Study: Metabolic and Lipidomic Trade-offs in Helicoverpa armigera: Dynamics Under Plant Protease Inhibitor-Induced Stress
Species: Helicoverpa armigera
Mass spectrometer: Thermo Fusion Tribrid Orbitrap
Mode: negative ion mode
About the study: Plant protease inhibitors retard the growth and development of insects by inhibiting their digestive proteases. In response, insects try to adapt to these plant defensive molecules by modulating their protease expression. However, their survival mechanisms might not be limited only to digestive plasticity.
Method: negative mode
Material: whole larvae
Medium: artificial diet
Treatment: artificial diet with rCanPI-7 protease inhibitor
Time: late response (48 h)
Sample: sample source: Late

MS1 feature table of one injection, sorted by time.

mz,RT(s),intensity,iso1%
987.7964,1058,4.8e4,-
612.8645,1058,4.3e4,-
913.7946,1058,2.5e4,-
1015.7756,1058,2.1e4,-
817.3290,1058,1.8e4,-
681.3536,1058,1.7e4,-
919.3102,1058,1.5e4,-
1011.7597,1058,1.4e4,-
734.9105,1058,1.2e4,-
954.8027,1058,9.5e3,-
768.9013,1058,9.4e3,-
748.8399,1060,6.8e4,61
680.8522,1060,6.5e4,-
851.8221,1060,6.3e4,-
880.7994,1060,2.8e4,-
1185.7443,1060,2.2e4,91
1083.7633,1060,1.8e4,98
1021.2921,1060,1.8e4,-
885.3167,1060,1.6e4,71
1130.7601,1060,1.4e4,88
1165.7566,1060,1.3e4,-
445.0742,1060,1.3e4,-
1063.2777,1060,1.1e4,79
960.7909,1060,9.7e3,-
851.3232,1061,1.9e4,68
953.3043,1061,1.8e4,167
549.8917,1061,1.5e4,-
1151.7512,1061,1.5e4,-
524.0938,1061,1.4e4,-
639.8584,1061,1.4e4,-
783.3352,1063,2.0e4,-
987.2981,1063,1.7e4,62
1157.2677,1063,1.6e4,186
342.1131,1063,1.4e4,-
1055.2858,1065,1.7e4,-
520.9344,1065,1.3e4,-
1036.1321,1065,1.2e4,-
409.0975,1065,1.2e4,-
793.9520,1065,1.1e4,-
1123.2735,1067,1.6e4,82
827.9461,1067,1.5e4,-
1191.2610,1067,1.5e4,104
934.7822,1069,1.3e4,-
656.8543,1069,1.0e4,-
452.9093,1071,1.6e4,-
588.8775,1071,1.3e4,-
520.8936,1071,1.2e4,-
